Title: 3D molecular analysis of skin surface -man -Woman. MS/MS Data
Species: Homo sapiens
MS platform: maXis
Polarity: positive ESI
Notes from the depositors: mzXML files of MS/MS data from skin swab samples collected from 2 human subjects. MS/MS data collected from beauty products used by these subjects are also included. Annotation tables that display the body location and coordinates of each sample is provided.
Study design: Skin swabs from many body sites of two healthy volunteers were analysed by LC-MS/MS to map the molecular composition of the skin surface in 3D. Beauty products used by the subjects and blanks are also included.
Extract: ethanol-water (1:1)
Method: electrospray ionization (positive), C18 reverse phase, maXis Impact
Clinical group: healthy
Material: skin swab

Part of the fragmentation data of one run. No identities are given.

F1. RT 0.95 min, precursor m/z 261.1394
97.925; 358
119.869; 306
123.040; 313
129.901; 380
132.099; 343
225.141; 209
244.026; 298
244.124; 559
245.118; 447
261.141; 999

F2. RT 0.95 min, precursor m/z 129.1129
113.062; 899
115.030; 999

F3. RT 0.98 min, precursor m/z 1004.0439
561.969; 236
654.839; 242
880.506; 254
893.956; 290
894.200; 236
915.456; 290
918.903; 284
943.994; 999
945.008; 278
945.075; 254

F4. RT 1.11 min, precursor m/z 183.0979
97.966; 106
120.080; 69
125.097; 74
132.979; 70
138.067; 67
141.953; 184
143.104; 83
143.956; 78
156.136; 75
183.097; 999

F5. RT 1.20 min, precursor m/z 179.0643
107.080; 545
121.983; 818
122.941; 690
124.047; 799
125.100; 999
128.892; 926
132.002; 745
143.097; 708
160.983; 781
179.065; 926

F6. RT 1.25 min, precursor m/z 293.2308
107.082; 132
122.093; 165
138.905; 144
146.175; 141
160.131; 999
161.132; 331
179.060; 138
219.215; 162
266.109; 147
273.213; 257

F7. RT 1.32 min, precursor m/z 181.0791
97.966; 386
111.979; 311
112.048; 67
135.910; 118
137.056; 311
141.955; 999
157.969; 327
163.078; 344

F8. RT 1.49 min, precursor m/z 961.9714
209.078; 228
237.121; 214
366.842; 158
591.956; 135
654.508; 125
771.918; 153
832.366; 125
870.878; 163
959.959; 999
961.973; 455

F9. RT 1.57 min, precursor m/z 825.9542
160.930; 620
168.071; 775
360.939; 672
374.143; 758
481.151; 810
515.147; 999
563.919; 465
581.347; 551
709.889; 603
822.035; 603

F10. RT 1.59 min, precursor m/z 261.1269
132.093; 353
180.873; 881
188.087; 744
202.972; 999
218.992; 960
259.076; 431
259.253; 411

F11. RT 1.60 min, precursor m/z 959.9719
134.963; 300
444.999; 286
515.978; 335
656.414; 314
694.381; 314
696.906; 335
710.075; 300
826.017; 280
839.824; 335
959.965; 999

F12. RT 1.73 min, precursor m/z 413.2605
214.106; 473
262.947; 421
280.155; 526
309.130; 421
323.231; 505
370.258; 421
375.056; 421
401.661; 673
411.343; 704
413.261; 999

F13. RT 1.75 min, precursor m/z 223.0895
110.087; 441
128.066; 470
161.979; 401
173.808; 421
179.063; 421
179.119; 431
183.950; 392
207.138; 441
221.075; 372
223.091; 999

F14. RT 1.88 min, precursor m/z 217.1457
127.068; 464
130.063; 535
144.076; 999
151.105; 464
158.962; 524
176.925; 440
179.097; 535
184.101; 524
201.011; 464
215.085; 547

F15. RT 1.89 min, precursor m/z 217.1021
128.985; 298
130.063; 304
133.961; 271
143.076; 364
144.076; 529
145.077; 251
170.973; 199
177.002; 291
183.100; 648
217.099; 999

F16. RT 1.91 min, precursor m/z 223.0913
118.005; 255
131.004; 240
141.956; 410
148.970; 175
151.039; 225
156.030; 225
181.071; 225
182.977; 200
204.924; 215
223.092; 999

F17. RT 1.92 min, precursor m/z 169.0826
94.063; 647
96.012; 619
127.990; 577
137.091; 563
141.053; 802
146.992; 563
149.963; 507
151.071; 507
151.090; 999
152.979; 689

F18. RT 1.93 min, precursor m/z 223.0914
97.970; 133
123.929; 135
127.068; 120
141.953; 266
147.854; 141
152.970; 138
161.053; 120
215.130; 168
221.087; 141
223.093; 999

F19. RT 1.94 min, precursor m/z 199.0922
89.000; 353
115.979; 362
131.077; 534
154.077; 482
158.000; 525
158.964; 508
176.981; 379
197.100; 362
197.122; 431
199.094; 999

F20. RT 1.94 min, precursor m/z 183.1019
100.929; 364
111.078; 403
112.956; 372
123.045; 356
137.093; 387
138.092; 356
143.961; 372
159.967; 356
167.102; 728
183.099; 999

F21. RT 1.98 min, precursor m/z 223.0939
111.979; 106
141.957; 153
167.069; 95
175.022; 93
177.010; 153
179.055; 99
180.124; 89
193.070; 106
205.083; 143
223.092; 999

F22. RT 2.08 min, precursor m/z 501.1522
97.023; 175
211.097; 151
239.000; 161
271.152; 161
441.289; 148
460.090; 158
471.225; 179
499.149; 185
499.571; 148
501.155; 999

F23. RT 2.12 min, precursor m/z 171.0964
110.935; 130
125.060; 136
129.979; 171
131.061; 165
141.052; 153
142.087; 124
150.011; 130
153.872; 162
153.949; 121
171.098; 999

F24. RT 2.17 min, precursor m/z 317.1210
123.118; 487
128.101; 814
166.057; 436
171.101; 814
194.051; 999
197.078; 647
209.081; 638
248.959; 495
263.092; 772
299.112; 613

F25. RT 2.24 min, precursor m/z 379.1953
124.040; 222
165.094; 243
185.083; 322
193.015; 201
199.132; 227
232.071; 217
314.038; 243
318.229; 396
319.165; 301
379.190; 999

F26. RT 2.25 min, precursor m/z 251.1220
115.951; 162
121.033; 162
205.069; 138
206.099; 118
216.138; 166
230.113; 131
233.015; 124
244.110; 124
249.210; 138
251.124; 999

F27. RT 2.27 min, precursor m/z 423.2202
108.003; 422
276.162; 406
291.087; 495
315.086; 414
350.167; 430
373.070; 414
382.885; 430
407.280; 455
412.970; 601
423.221; 999

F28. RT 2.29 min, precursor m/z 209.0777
79.062; 212
134.030; 288
151.029; 257
161.059; 161
169.967; 262
170.976; 172
175.064; 222
190.966; 232
191.104; 192
209.078; 999

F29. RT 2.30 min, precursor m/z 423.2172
110.071; 295
115.053; 304
139.044; 235
289.089; 235
384.193; 295
385.225; 272
393.065; 239
401.206; 230
418.802; 230
423.217; 999

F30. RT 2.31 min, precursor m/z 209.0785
103.874; 235
149.057; 240
162.070; 178
166.956; 142
178.058; 213
179.034; 186
193.015; 191
195.116; 173
207.098; 182
209.076; 999

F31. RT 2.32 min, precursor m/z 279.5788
109.062; 742
112.990; 648
127.042; 688
142.123; 716
189.054; 702
194.081; 702
219.065; 904
259.062; 742
260.064; 837
260.148; 999

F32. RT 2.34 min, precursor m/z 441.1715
110.006; 264
167.066; 202
185.036; 220
284.177; 287
299.108; 206
391.106; 215
393.439; 206
425.212; 260
434.976; 233
441.171; 999

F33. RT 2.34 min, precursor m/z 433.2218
166.072; 490
173.053; 500
191.076; 443
203.066; 584
284.126; 820
285.137; 396
302.133; 999
304.137; 443
371.066; 462
417.138; 377

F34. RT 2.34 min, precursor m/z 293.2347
123.036; 353
139.046; 353
142.121; 397
160.131; 999
161.137; 668
185.075; 345
191.968; 382
208.133; 360
217.082; 433
291.082; 477

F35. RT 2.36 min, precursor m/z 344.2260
121.022; 298
133.083; 345
185.080; 304
187.108; 345
194.167; 292
263.057; 356
265.166; 304
327.200; 999
328.203; 327
333.686; 374

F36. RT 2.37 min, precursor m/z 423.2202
134.051; 210
139.088; 205
270.117; 193
291.087; 201
322.233; 222
341.812; 270
361.204; 230
380.090; 266
419.853; 205
423.220; 999

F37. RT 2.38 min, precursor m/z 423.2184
121.064; 124
145.051; 106
167.156; 133
183.042; 122
197.075; 108
205.083; 101
324.143; 110
340.034; 117
379.164; 115
423.220; 999

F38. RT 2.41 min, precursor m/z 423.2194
130.995; 98
163.075; 102
272.133; 119
289.085; 90
322.104; 106
323.066; 96
355.159; 127
361.930; 108
389.718; 113
423.222; 999

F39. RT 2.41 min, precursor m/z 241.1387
193.134; 315
195.013; 335
195.063; 390
197.089; 417
197.131; 999
209.072; 322
219.038; 438
239.120; 335
239.143; 445
241.139; 602

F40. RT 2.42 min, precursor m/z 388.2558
133.084; 442
161.132; 416
207.140; 424
225.150; 433
258.155; 504
332.128; 469
352.124; 433
363.830; 433
371.228; 999
372.204; 424

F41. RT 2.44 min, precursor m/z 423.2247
97.031; 591
170.911; 622
213.001; 540
241.139; 999
292.067; 550
295.139; 601
342.162; 571
403.210; 795
421.686; 530
423.223; 958

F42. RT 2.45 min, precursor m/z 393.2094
149.017; 386
167.064; 232
209.083; 223
225.055; 209
230.987; 213
311.167; 236
313.315; 227
320.044; 236
339.249; 227
393.210; 999

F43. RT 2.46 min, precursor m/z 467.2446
110.075; 211
259.974; 227
265.104; 362
279.115; 307
282.141; 211
283.154; 271
287.142; 302
323.102; 290
378.223; 219
467.245; 999

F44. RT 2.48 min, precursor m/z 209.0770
121.062; 144
123.082; 135
149.101; 124
152.102; 144
153.046; 132
190.122; 116
191.104; 121
193.089; 127
207.135; 116
209.078; 999

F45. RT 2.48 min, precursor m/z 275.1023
99.037; 353
142.116; 382
158.962; 375
159.091; 654
181.083; 573
184.065; 455
191.112; 353
202.081; 999
241.151; 816
258.072; 353

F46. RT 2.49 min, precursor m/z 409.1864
211.068; 242
231.117; 225
234.786; 216
246.116; 212
271.162; 234
325.226; 234
361.090; 203
387.180; 251
393.191; 229
409.186; 999

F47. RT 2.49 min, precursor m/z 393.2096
149.020; 193
171.129; 185
177.082; 197
209.079; 201
209.107; 189
248.134; 205
256.138; 201
374.208; 189
376.379; 216
393.210; 999

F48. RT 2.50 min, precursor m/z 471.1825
167.069; 200
186.048; 200
304.085; 173
413.286; 173
455.248; 353
456.256; 160
468.254; 236
469.016; 176
469.247; 253
471.181; 999

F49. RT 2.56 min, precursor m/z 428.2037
162.096; 398
174.848; 390
184.073; 952
220.939; 468
265.148; 741
382.141; 398
411.215; 500
425.219; 476
426.078; 500
428.203; 999

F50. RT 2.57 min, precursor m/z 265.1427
132.904; 495
157.030; 471
193.001; 430
193.085; 666
203.073; 471
207.989; 422
248.140; 479
252.084; 422
255.132; 430
265.140; 999

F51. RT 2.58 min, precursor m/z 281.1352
107.051; 241
131.002; 251
166.088; 297
226.125; 251
236.083; 282
247.154; 307
251.118; 251
268.073; 256
279.127; 246
281.135; 999

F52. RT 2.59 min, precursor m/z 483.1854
97.027; 74
110.070; 79
195.080; 87
243.936; 71
318.070; 79
325.093; 74
471.086; 74
478.179; 79
480.109; 87
483.184; 999

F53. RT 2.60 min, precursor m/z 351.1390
127.003; 166
142.134; 257
211.089; 156
218.173; 145
250.078; 185
297.142; 141
317.191; 185
329.045; 138
333.159; 152
351.138; 999

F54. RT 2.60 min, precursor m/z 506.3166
185.159; 210
268.165; 219
317.056; 245
321.187; 193
333.050; 223
422.958; 215
481.570; 202
489.294; 999
490.297; 215
504.587; 307

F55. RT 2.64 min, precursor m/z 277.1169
120.079; 999
123.089; 197
166.081; 252
219.028; 205
231.111; 397
232.119; 208
234.064; 240
246.110; 208
250.084; 240
260.147; 224

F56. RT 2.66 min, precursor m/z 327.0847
103.052; 297
123.120; 309
166.868; 274
170.988; 303
175.039; 369
290.149; 363
309.072; 297
325.169; 404
325.198; 303
327.083; 999

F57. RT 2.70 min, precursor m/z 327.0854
127.115; 229
170.061; 241
175.038; 754
177.129; 258
205.044; 267
224.193; 245
268.106; 229
285.287; 224
311.152; 220
327.082; 999

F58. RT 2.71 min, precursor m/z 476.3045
129.102; 200
206.786; 223
391.119; 167
415.027; 174
433.268; 170
459.279; 999
460.283; 213
461.278; 229
466.244; 180
476.305; 959

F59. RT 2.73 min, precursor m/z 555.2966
181.048; 806
214.037; 353
323.145; 513
333.116; 346
343.164; 393
347.060; 360
445.154; 346
498.167; 406
529.885; 380
555.297; 999

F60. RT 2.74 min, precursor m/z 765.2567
188.068; 419
249.113; 413
285.110; 333
549.151; 407
622.585; 395
711.508; 382
712.033; 376
727.081; 358
738.507; 345
765.261; 999

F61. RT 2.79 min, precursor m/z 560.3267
163.075; 128
181.051; 247
470.180; 178
513.058; 121
543.301; 999
543.740; 132
544.303; 708
553.655; 115
558.079; 121
560.327; 701

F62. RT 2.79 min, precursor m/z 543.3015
125.880; 200
145.022; 188
181.045; 188
237.118; 211
244.093; 204
391.035; 250
457.286; 215
498.491; 211
541.188; 280
543.299; 999

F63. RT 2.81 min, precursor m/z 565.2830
292.016; 106
292.176; 95
299.098; 94
422.168; 95
469.115; 94
516.187; 104
523.100; 109
563.083; 99
563.143; 174
565.285; 999

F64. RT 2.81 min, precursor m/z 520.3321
133.083; 262
134.088; 185
177.106; 284
181.047; 412
219.099; 319
277.099; 182
310.974; 182
503.305; 999
504.309; 380
520.329; 769

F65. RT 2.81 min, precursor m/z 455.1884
174.047; 180
181.044; 162
205.055; 184
213.089; 188
239.089; 999
255.113; 180
299.081; 159
453.489; 170
453.526; 242
455.193; 224

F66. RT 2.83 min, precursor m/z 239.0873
128.976; 73
155.126; 82
166.083; 74
189.084; 73
192.098; 156
204.184; 76
221.087; 74
223.181; 76
237.106; 118
239.087; 999

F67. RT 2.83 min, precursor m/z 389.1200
149.021; 365
218.106; 237
227.087; 242
227.171; 260
229.085; 214
300.190; 242
300.683; 228
327.149; 228
342.081; 255
389.121; 999

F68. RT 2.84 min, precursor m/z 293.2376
107.080; 471
145.049; 471
160.130; 999
161.135; 744
165.038; 471
181.087; 481
219.071; 471
265.146; 509
291.120; 726
293.237; 594

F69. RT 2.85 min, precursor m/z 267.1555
102.937; 109
107.045; 168
141.095; 117
197.131; 133
210.976; 121
223.098; 109
249.103; 146
265.103; 269
265.142; 285
267.155; 999

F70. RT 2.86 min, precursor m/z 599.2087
171.051; 478
292.105; 371
305.127; 400
358.125; 457
383.213; 450
390.984; 371
405.179; 606
587.314; 500
591.231; 450
599.210; 999

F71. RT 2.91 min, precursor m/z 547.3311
93.031; 378
133.084; 357
177.108; 364
181.044; 464
206.059; 421
221.140; 999
492.241; 385
527.008; 514
545.210; 628
547.324; 492

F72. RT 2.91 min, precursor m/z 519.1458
177.153; 244
181.042; 406
209.090; 215
231.168; 220
245.078; 220
343.105; 268
447.252; 291
503.172; 239
507.493; 272
519.144; 999

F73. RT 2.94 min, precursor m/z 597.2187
159.082; 333
164.030; 309
191.032; 333
233.080; 327
249.114; 999
263.091; 452
399.145; 351
435.166; 541
540.839; 357
557.346; 321

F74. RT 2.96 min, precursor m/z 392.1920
140.845; 454
149.018; 471
172.062; 446
177.089; 512
193.084; 999
260.151; 875
325.140; 743
341.106; 462
346.149; 669
392.192; 595

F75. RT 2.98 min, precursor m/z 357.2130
151.083; 306
153.088; 265
216.121; 550
245.146; 367
250.152; 367
320.097; 285
341.062; 270
355.209; 469
355.240; 275
357.213; 999

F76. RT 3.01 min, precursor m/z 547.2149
102.050; 78
113.047; 75
138.063; 83
197.061; 72
329.165; 73
449.021; 81
461.530; 100
508.978; 73
539.789; 75
547.217; 999

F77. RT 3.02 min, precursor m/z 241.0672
101.881; 623
133.087; 612
135.875; 644
159.067; 601
161.079; 601
189.133; 623
190.092; 666
207.132; 526
239.136; 591
241.066; 999

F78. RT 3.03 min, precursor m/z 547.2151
120.081; 138
225.079; 125
272.146; 148
282.144; 125
285.133; 321
301.115; 162
479.141; 156
498.171; 130
545.337; 127
547.215; 999

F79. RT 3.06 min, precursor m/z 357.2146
115.066; 326
216.122; 361
227.137; 401
227.182; 382
250.152; 743
309.113; 416
341.128; 462
346.704; 477
349.731; 351
357.213; 999

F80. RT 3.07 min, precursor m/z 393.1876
114.101; 139
149.026; 192
177.100; 131
209.119; 134
225.082; 147
340.111; 134
358.106; 161
364.137; 145
375.052; 139
393.185; 999

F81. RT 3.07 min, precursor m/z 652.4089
251.134; 251
276.189; 297
283.148; 255
285.070; 274
428.205; 251
565.768; 269
574.268; 315
625.064; 251
635.379; 374
652.410; 999

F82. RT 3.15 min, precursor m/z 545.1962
235.021; 260
263.102; 285
354.050; 255
354.153; 295
479.185; 280
518.780; 265
525.195; 335
543.333; 320
543.579; 315
545.198; 999

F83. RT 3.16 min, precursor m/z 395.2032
182.058; 80
221.099; 80
227.096; 77
252.128; 94
273.013; 94
274.149; 83
310.090; 77
316.164; 94
393.177; 277
395.203; 999

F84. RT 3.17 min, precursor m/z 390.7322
171.103; 730
177.106; 717
240.115; 717
263.144; 794
279.153; 781
303.152; 679
330.270; 704
335.021; 756
382.714; 999
389.118; 692

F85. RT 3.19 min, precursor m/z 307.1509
165.155; 86
209.124; 97
212.143; 108
230.144; 108
251.055; 91
251.200; 97
279.030; 123
280.885; 95
291.088; 106
307.150; 999

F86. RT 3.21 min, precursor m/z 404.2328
99.043; 395
122.078; 375
229.133; 479
263.148; 409
285.150; 430
286.176; 513
303.156; 375
337.170; 368
393.211; 361
404.232; 999

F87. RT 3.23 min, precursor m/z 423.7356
181.048; 278
395.225; 325
404.740; 360
412.746; 385
413.247; 521
415.221; 667
415.719; 360
416.232; 346
421.190; 285
423.737; 999

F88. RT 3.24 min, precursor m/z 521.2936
173.079; 674
239.025; 662
243.119; 710
316.182; 650
328.194; 674
402.100; 650
511.802; 855
512.282; 842
513.279; 951
519.173; 999

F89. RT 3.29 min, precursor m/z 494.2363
151.038; 864
209.053; 486
228.071; 432
280.149; 504
297.155; 999
315.152; 756
316.163; 450
403.130; 468
425.060; 495
491.165; 495

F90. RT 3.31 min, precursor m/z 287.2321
116.065; 250
119.082; 165
130.131; 199
135.122; 182
184.168; 999
205.131; 250
219.932; 258
225.166; 237
240.230; 161
261.095; 169

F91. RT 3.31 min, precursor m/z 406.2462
111.042; 702
221.135; 756
231.141; 770
243.155; 999
255.260; 716
321.712; 810
380.118; 702
403.178; 702
404.202; 729
406.244; 783

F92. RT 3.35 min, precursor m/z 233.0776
106.980; 81
112.964; 86
155.116; 84
167.118; 74
184.110; 89
194.086; 81
195.094; 84
205.075; 81
211.127; 76
233.078; 999

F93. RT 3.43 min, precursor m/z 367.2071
147.115; 129
205.128; 129
208.110; 260
251.127; 290
298.067; 126
309.159; 169
353.223; 129
358.110; 175
365.194; 454
367.207; 999

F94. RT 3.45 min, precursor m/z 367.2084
123.036; 119
200.899; 136
207.992; 119
251.129; 334
278.951; 129
279.160; 122
307.142; 210
309.165; 131
365.190; 343
367.205; 999

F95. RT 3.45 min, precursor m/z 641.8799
213.115; 365
261.140; 317
349.185; 439
383.158; 333
518.713; 354
569.327; 360
581.488; 354
611.359; 312
640.337; 999
641.889; 740

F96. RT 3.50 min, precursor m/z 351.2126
195.097; 115
204.124; 100
235.102; 278
268.022; 121
280.989; 100
289.097; 240
293.133; 100
316.207; 125
349.193; 136
351.213; 999

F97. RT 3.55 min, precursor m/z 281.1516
119.134; 548
144.056; 516
145.063; 591
161.109; 601
181.051; 741
187.105; 999
203.111; 537
233.116; 634
237.088; 559
249.104; 601

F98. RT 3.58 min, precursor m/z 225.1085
137.131; 333
145.927; 320
161.089; 320
167.028; 307
181.074; 353
196.074; 333
209.150; 444
223.116; 346
223.140; 385
225.109; 999

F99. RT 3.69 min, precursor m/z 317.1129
169.071; 462
172.021; 428
219.021; 411
254.227; 487
274.079; 453
275.089; 437
283.208; 445
315.178; 554
315.225; 999
317.109; 923

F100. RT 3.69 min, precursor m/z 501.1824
120.083; 69
188.095; 72
224.080; 78
231.090; 69
235.073; 72
271.090; 75
349.195; 69
441.149; 999
442.156; 309
449.924; 79

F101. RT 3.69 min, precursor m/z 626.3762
203.065; 603
205.125; 999
209.113; 754
417.122; 528
475.108; 518
568.332; 584
604.367; 594
618.643; 603
622.902; 632
623.864; 688

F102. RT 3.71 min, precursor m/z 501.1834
294.173; 88
353.081; 77
377.225; 76
386.171; 98
406.337; 84
408.043; 118
428.143; 77
441.153; 999
442.151; 115
463.186; 74

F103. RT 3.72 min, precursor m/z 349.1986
144.070; 182
155.101; 182
186.062; 223
197.059; 198
223.113; 210
315.189; 210
333.177; 244
347.140; 277
347.189; 272
349.195; 999

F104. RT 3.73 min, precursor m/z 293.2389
139.051; 191
141.057; 124
160.129; 999
163.073; 156
209.170; 165
247.163; 165
254.119; 144
268.100; 153
274.178; 130
293.242; 511

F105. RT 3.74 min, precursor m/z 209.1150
109.100; 261
121.066; 244
125.093; 233
145.104; 255
149.021; 228
163.115; 233
175.006; 261
191.139; 310
195.119; 239
209.116; 999

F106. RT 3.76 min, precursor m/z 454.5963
221.078; 644
254.145; 666
298.159; 999
309.193; 623
362.237; 602
439.904; 602
451.238; 817
451.266; 967
452.220; 913
452.263; 827

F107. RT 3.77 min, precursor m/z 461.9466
107.046; 464
124.076; 456
133.062; 430
155.095; 438
199.124; 999
221.140; 517
243.152; 526
250.954; 438
355.122; 473
445.263; 464

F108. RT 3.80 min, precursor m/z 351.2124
115.032; 77
170.069; 75
185.097; 90
259.096; 123
261.188; 77
266.093; 93
313.034; 110
328.375; 84
349.201; 149
351.212; 999

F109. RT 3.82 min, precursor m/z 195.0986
98.101; 125
111.006; 119
125.969; 116
136.077; 152
143.085; 125
162.068; 221
165.051; 149
171.077; 169
180.186; 122
195.099; 999

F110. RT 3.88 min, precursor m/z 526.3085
221.134; 999
275.198; 688
287.180; 755
327.240; 755
340.078; 688
345.130; 766
353.190; 711
498.971; 833
523.247; 733
524.799; 711

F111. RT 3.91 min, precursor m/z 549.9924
133.083; 726
155.096; 819
177.109; 659
199.121; 639
221.137; 999
241.091; 469
265.163; 762
266.165; 520
353.215; 376
530.184; 371

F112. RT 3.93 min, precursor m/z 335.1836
107.054; 88
137.055; 100
179.065; 82
182.084; 91
244.060; 102
282.087; 90
298.795; 124
315.125; 84
333.203; 135
335.183; 999

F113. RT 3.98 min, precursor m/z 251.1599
125.089; 67
125.851; 71
155.044; 70
185.988; 62
193.159; 111
206.980; 70
232.083; 76
233.157; 120
249.145; 271
251.160; 999

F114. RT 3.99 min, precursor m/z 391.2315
127.068; 305
227.127; 450
231.114; 290
245.142; 425
267.273; 373
355.205; 471
372.163; 290
373.220; 999
374.222; 393
375.231; 316

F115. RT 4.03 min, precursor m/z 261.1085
138.097; 114
148.897; 160
149.060; 127
153.004; 107
194.120; 142
222.118; 107
231.111; 127
242.909; 124
259.176; 107
261.110; 999

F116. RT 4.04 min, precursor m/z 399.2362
145.102; 197
229.103; 169
231.111; 165
278.124; 179
292.159; 158
297.078; 172
370.147; 172
397.187; 295
397.214; 169
399.231; 999

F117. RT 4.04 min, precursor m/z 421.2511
173.056; 389
221.152; 398
237.103; 416
243.156; 389
280.132; 557
293.223; 424
323.056; 407
419.240; 999
419.275; 645
421.253; 955

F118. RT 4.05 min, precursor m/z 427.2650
205.115; 158
209.130; 144
235.071; 166
266.149; 144
314.687; 135
411.203; 138
412.817; 164
425.253; 319
425.258; 169
427.264; 999
